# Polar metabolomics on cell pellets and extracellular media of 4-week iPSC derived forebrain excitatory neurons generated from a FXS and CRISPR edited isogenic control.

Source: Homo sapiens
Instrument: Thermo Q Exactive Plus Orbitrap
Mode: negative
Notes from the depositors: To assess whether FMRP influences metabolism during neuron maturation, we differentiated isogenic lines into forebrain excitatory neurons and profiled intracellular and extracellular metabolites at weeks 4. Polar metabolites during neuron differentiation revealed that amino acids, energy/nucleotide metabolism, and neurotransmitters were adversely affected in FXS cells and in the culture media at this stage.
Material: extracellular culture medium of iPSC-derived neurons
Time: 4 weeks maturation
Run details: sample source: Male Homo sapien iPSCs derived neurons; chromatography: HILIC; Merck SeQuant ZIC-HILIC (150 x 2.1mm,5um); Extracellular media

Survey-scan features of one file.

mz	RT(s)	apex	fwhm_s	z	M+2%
148.051	665	5.1e6	16	1	-
122.035	665	4.7e6	14	1	-
134.035	665	4.2e6	16	1	-
136.051	665	4.1e6	16	1	-
118.040	665	3.8e6	14	-	-
157.051	665	3.8e6	16	1	-
120.056	665	3.4e6	16	-	-
171.067	665	3.4e6	16	-	-
163.062	665	3.3e6	16	-	-
105.045	665	3.3e6	16	-	-
130.040	665	3.2e6	16	1	13
133.051	665	3.2e6	16	1	28
175.062	665	2.5e6	14	1	-
186.078	665	2.3e6	16	1	9
147.067	665	2.3e6	16	1	-
124.050	665	2.3e6	16	-	-
121.040	665	2.1e6	16	-	-
108.019	665	2.1e6	16	-	-
93.008	665	2.0e6	14	-	-
162.066	665	2.0e6	16	1	-
90.008	665	2.0e6	14	-	-
110.035	665	1.9e6	16	-	-
95.024	665	1.9e6	16	-	-
189.078	665	1.8e6	14	-	-
172.062	665	1.7e6	16	-	-
161.046	665	1.6e6	16	-	-
160.051	665	1.6e6	14	-	-
202.073	665	1.6e6	14	-	-
149.046	665	1.6e6	14	-	-
144.056	665	1.6e6	16	-	-
187.062	665	1.6e6	14	-	-
173.046	665	1.5e6	16	-	-
198.078	665	1.5e6	16	-	-
83.024	667	7.8e6	16	-	-
130.086	667	4.8e6	263	-	-
107.024	667	2.6e6	16	1	-
123.055	667	2.3e6	16	1	-
99.019	667	1.6e6	17	-	-
137.035	667	1.5e6	16	-	-
98.023	667	1.5e6	17	-	-
132.056	668	9.5e6	16	-	-
121.051	668	3.6e6	16	1	-
159.067	668	3.1e6	16	-	-
150.066	668	2.7e6	16	-	-
82.040	668	1.8e6	16	-	-
106.040	670	3.6e7	4	-	-
92.024	670	4.1e6	16	1	-
82.028	670	3.5e6	16	-	-
81.044	670	2.5e6	17	-	-
91.029	685	2.1e6	7	-	-
106.040	688	1.7e7	7	-	-
107.035	690	8.1e6	10	-	-
145.051	690	4.3e6	10	-	-
131.035	690	2.7e6	10	1	-
136.051	690	2.1e6	10	1	-
159.067	690	1.6e6	10	1	-
107.035	700	6.4e6	20	-	-
114.055	703	2.0e6	121	-	-
116.071	720	3.0e6	30	-	-
107.035	723	1.5e7	12	-	-
145.051	723	7.9e6	20	-	-
83.024	723	7.1e6	23	-	-
131.035	723	5.0e6	20	-	-
122.035	723	4.4e6	20	1	-
136.051	723	3.6e6	22	1	-
163.062	723	3.4e6	20	1	-
92.024	723	3.3e6	22	1	21
82.028	723	2.8e6	27	-	-
175.062	723	2.6e6	20	1	-
150.066	723	2.4e6	20	-	-
107.024	723	2.3e6	22	-	-
124.050	723	2.2e6	22	1	6
108.019	723	1.9e6	22	-	-
189.078	723	1.8e6	20	-	-
95.024	723	1.8e6	22	-	-
93.008	723	1.8e6	20	-	-
82.040	723	1.6e6	25	-	-
137.035	723	1.5e6	20	-	-
90.008	730	2.4e6	20	-	-
202.073	730	1.5e6	20	-	-
106.040	732	3.1e7	17	1	2
109.039	732	1.0e7	22	1	-
132.056	732	7.7e6	20	-	-
91.029	732	5.2e6	19	1	-
148.051	732	4.3e6	22	-	-
134.035	732	3.7e6	20	1	3
118.040	732	3.4e6	20	1	-
130.040	732	3.3e6	19	1	11
157.051	732	3.2e6	20	1	-
120.056	732	3.2e6	20	-	-
121.051	732	2.9e6	20	-	-
105.045	732	2.9e6	20	1	57
171.067	732	2.8e6	20	1	-
133.051	732	2.7e6	20	-	-
159.067	732	2.6e6	20	-	-
123.055	732	2.2e6	22	1	-
121.040	732	2.1e6	22	-	-
147.067	732	2.0e6	20	-	-
162.066	732	1.9e6	20	-	-
186.078	732	1.9e6	20	1	14
110.035	732	1.7e6	22	-	-
187.062	732	1.7e6	20	1	-
119.024	732	1.6e6	20	-	-
172.062	732	1.5e6	20	-	-
160.051	732	1.5e6	20	1	-
149.046	732	1.5e6	22	-	-
116.071	748	2.6e6	69	-	-
106.040	749	3.4e7	6	-	-
91.029	749	6.0e6	10	-	-
122.035	749	4.9e6	6	-	-
136.051	749	3.6e6	6	-	-
94.979	752	4.9e6	74	-	-
145.097	753	7.2e6	16	1	-
94.979	769	5.1e6	7	-	-
106.040	782	1.0e7	9	-	-
91.029	782	2.0e6	10	-	-
173.104	785	6.7e6	22	1	-
94.979	787	5.1e6	23	-	-
172.957	787	2.1e6	158	-	-
106.040	792	1.5e7	6	1	-
145.051	792	3.4e6	6	-	-
131.035	792	2.6e6	6	1	-
91.029	792	2.6e6	7	-	-
122.035	792	2.2e6	6	1	-
148.051	792	2.1e6	6	1	-
134.035	792	1.8e6	6	1	-
136.051	792	1.7e6	6	1	-
92.024	792	1.6e6	6	-	-
106.040	800	1.7e7	6	-	-
107.035	801	8.6e6	14	1	-
83.024	801	4.3e6	6	-	-
145.051	801	4.1e6	14	1	-
91.029	801	3.0e6	7	-	-
122.035	801	2.9e6	14	1	-
148.051	801	2.6e6	14	1	-
136.051	801	2.1e6	14	-	-
92.024	801	1.7e6	13	-	-
106.040	807	1.5e7	9	-	-
91.029	807	2.7e6	7	-	-
106.040	821	4.2e7	6	-	-
105.045	823	3.9e6	12	-	-
202.073	823	2.1e6	12	-	-
216.089	823	1.6e6	12	-	-
130.040	836	4.4e6	52	-	-
94.003	844	1.5e6	16	-	-
106.040	847	4.5e7	11	-	-
122.035	847	8.9e6	33	1	-
131.035	847	7.7e6	33	1	29
136.051	847	5.9e6	36	1	-
171.067	847	4.3e6	46	-	-
119.024	847	2.7e6	33	-	-
146.035	847	2.5e6	33	1	-
164.046	847	2.2e6	33	-	-
214.073	847	1.7e6	33	-	-
184.062	847	1.7e6	33	-	-
178.061	847	1.7e6	33	-	-
158.046	847	1.6e6	33	-	-
191.057	847	1.5e6	33	-	-
81.044	853	3.2e6	46	-	-
82.040	853	2.6e6	40	-	-
120.019	853	1.5e6	33	-	-
109.039	854	1.5e7	53	1	-
83.024	854	1.3e7	39	1	-
145.051	854	1.2e7	46	-	-
91.029	854	8.3e6	53	1	-
148.051	854	7.7e6	34	-	-
134.035	854	6.3e6	33	-	-
82.028	854	5.3e6	40	-	-
163.062	854	5.3e6	33	-	-
92.024	854	5.1e6	39	-	-
105.045	854	4.4e6	40	-	-
107.024	854	4.1e6	33	1	-
150.066	854	3.6e6	34	1	-
124.050	854	3.5e6	33	1	7
108.019	854	3.4e6	39	-	-
110.035	854	3.3e6	33	-	-
95.024	854	3.1e6	33	-	-
98.023	854	3.1e6	52	-	-
123.055	854	2.8e6	53	-	-
149.046	854	2.7e6	33	-	-
125.035	854	2.6e6	33	-	-
137.035	854	2.4e6	33	-	-
99.019	854	2.2e6	55	-	-
177.077	854	2.2e6	34	-	-
86.023	854	2.2e6	40	-	-
111.019	854	1.9e6	39	-	-
97.039	854	1.8e6	40	-	-
152.046	854	1.8e6	33	-	-
146.071	854	1.7e6	52	-	-
150.030	854	1.7e6	33	-	-
117.020	854	1.6e6	33	-	-
123.019	854	1.6e6	33	-	-
138.066	854	1.5e6	40	-	-
135.055	854	1.5e6	33	-	-
107.035	856	2.4e7	34	-	-
132.056	856	1.2e7	52	-	-
136.051	856	5.8e6	17	-	-
118.040	856	5.5e6	39	1	-
157.051	856	4.9e6	46	1	-
120.056	856	4.9e6	52	-	-
